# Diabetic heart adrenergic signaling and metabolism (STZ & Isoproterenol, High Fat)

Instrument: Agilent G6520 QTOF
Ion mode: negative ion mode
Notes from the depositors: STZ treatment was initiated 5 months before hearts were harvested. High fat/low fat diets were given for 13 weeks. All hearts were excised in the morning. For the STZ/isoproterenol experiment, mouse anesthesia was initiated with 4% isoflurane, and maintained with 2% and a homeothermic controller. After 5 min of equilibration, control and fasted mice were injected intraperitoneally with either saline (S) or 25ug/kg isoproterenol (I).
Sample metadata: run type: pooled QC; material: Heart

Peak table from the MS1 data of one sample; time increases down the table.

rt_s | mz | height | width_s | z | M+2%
1927 | 289.044 | 1.1e3 | 12 | - | -
1927 | 842.529 | 1.0e3 | 38 | - | -
1927 | 442.115 | 9.1e2 | 14 | - | -
1927 | 257.912 | 8.6e2 | 61 | - | -
1928 | 795.541 | 1.4e3 | 27 | - | -
1928 | 841.549 | 8.4e2 | 17 | - | -
1929 | 1024.328 | 1.3e3 | 59 | 1 | -
1929 | 233.033 | 9.7e2 | 24 | - | -
1930 | 767.507 | 9.0e2 | 73 | - | -
1931 | 762.490 | 9.0e2 | 51 | - | -
1934 | 781.468 | 1.1e3 | 42 | - | -
1934 | 771.538 | 1.0e3 | 51 | - | -
1934 | 810.509 | 9.8e2 | 15 | - | -
1936 | 747.473 | 1.0e3 | 10 | - | -
1936 | 793.554 | 1.0e3 | 19 | - | -
1937 | 753.480 | 9.6e2 | 33 | - | -
1938 | 825.568 | 1.2e3 | 91 | 1 | -
1938 | 780.527 | 8.5e2 | 11 | - | -
1938 | 701.479 | 8.4e2 | 48 | - | -
1939 | 755.498 | 9.7e2 | 35 | - | -
1940 | 699.470 | 4.1e3 | 290 | - | -
1941 | 849.546 | 1.3e3 | 31 | - | -
1941 | 938.966 | 1.0e3 | 303 | - | -
1941 | 120.031 | 9.1e2 | 90 | - | -
1942 | 823.534 | 2.6e3 | 84 | - | -
1942 | 758.486 | 1.3e3 | 49 | - | -
1942 | 316.866 | 8.4e2 | 167 | - | -
1943 | 784.554 | 4.4e3 | 66 | - | -
1943 | 698.489 | 3.0e3 | 91 | - | -
1944 | 721.452 | 1.9e3 | 64 | - | -
1944 | 752.501 | 1.7e3 | 75 | - | -
1944 | 808.540 | 1.3e3 | 24 | - | -
1944 | 247.035 | 1.0e3 | 21 | - | -
1944 | 841.540 | 8.4e2 | 16 | - | -
1945 | 289.046 | 1.1e3 | 35 | - | -
1946 | 770.540 | 1.9e3 | 58 | - | -
1946 | 824.531 | 9.1e2 | 47 | - | -
1946 | 271.086 | 8.5e2 | 52 | - | -
1948 | 745.469 | 8.6e2 | 12 | - | -
1949 | 232.989 | 1.0e3 | 17 | - | -
1950 | 727.496 | 1.5e3 | 72 | - | -
1951 | 766.501 | 1.2e3 | 14 | - | -
1951 | 465.105 | 1.0e3 | 18 | - | -
1951 | 771.529 | 1.0e3 | 10 | - | -
1951 | 786.531 | 8.9e2 | 21 | - | -
1952 | 848.554 | 4.0e3 | 67 | - | -
1952 | 849.545 | 1.3e3 | 13 | - | -
1952 | 753.495 | 1.0e3 | 27 | - | -
1953 | 817.557 | 1.9e3 | 53 | 1 | -
1953 | 802.544 | 1.7e3 | 191 | 1 | -
1954 | 842.525 | 1.1e3 | 102 | - | -
1955 | 785.556 | 2.2e3 | 60 | - | -
1955 | 233.033 | 9.4e2 | 35 | - | -
1956 | 754.510 | 1.5e3 | 72 | - | -
1957 | 761.503 | 3.0e3 | 62 | 1 | -
1962 | 232.991 | 9.8e2 | 7 | - | -
1965 | 793.541 | 1.3e3 | 10 | - | -
1965 | 248.961 | 1.2e3 | 25 | - | -
1965 | 636.187 | 9.6e2 | 91 | - | -
1966 | 777.528 | 1.5e3 | 84 | - | -
1967 | 959.941 | 1.4e3 | 97 | - | -
1967 | 257.914 | 9.3e2 | 18 | - | -
1968 | 864.535 | 1.7e3 | 102 | - | -
1968 | 672.505 | 1.3e3 | 53 | - | -
1968 | 850.503 | 9.3e2 | 8 | - | -
1969 | 630.519 | 3.0e3 | 153 | - | -
1969 | 780.539 | 1.0e3 | 29 | - | -
1971 | 232.992 | 9.8e2 | 11 | - | -
1972 | 867.540 | 1.2e3 | 27 | - | -
1973 | 848.539 | 2.8e3 | 8 | - | -
1973 | 631.521 | 1.3e3 | 118 | 1 | -
1973 | 825.570 | 9.1e2 | 11 | - | -
1973 | 780.546 | 8.8e2 | 5 | - | -
1974 | 391.271 | 8.6e2 | 79 | - | -
1975 | 793.535 | 1.8e3 | 9 | - | -
1976 | 804.549 | 1.3e3 | 51 | - | -
1976 | 285.087 | 9.8e2 | 9 | - | -
1977 | 618.557 | 8.6e2 | 26 | 1 | -
1979 | 848.517 | 2.8e3 | 8 | - | -
1980 | 776.523 | 3.9e3 | 116 | - | -
1981 | 247.031 | 1.2e3 | 17 | - | -
1981 | 867.531 | 1.1e3 | 49 | - | -
1982 | 442.118 | 1.2e3 | 131 | - | -
1982 | 882.550 | 8.5e2 | 40 | 1 | -
1983 | 612.489 | 1.0e3 | 83 | - | -
1983 | 803.549 | 9.9e2 | 77 | - | -
1984 | 866.532 | 2.0e3 | 51 | - | -
1985 | 849.509 | 1.4e3 | 20 | - | -
1985 | 908.571 | 1.3e3 | 74 | - | -
1985 | 465.109 | 1.1e3 | 31 | - | -
1986 | 289.045 | 1.0e3 | 33 | - | -
1986 | 422.212 | 9.9e2 | 19 | - | -
1986 | 233.030 | 8.8e2 | 8 | - | -
1987 | 889.541 | 3.4e3 | 80 | - | -
1987 | 865.544 | 8.4e2 | 36 | - | -
1988 | 248.962 | 1.2e3 | 12 | - | -
1988 | 840.513 | 1.2e3 | 48 | 1 | -
1988 | 778.537 | 1.1e3 | 34 | - | -
1989 | 275.093 | 1.2e3 | 29 | - | -
1989 | 675.455 | 8.7e2 | 39 | - | -
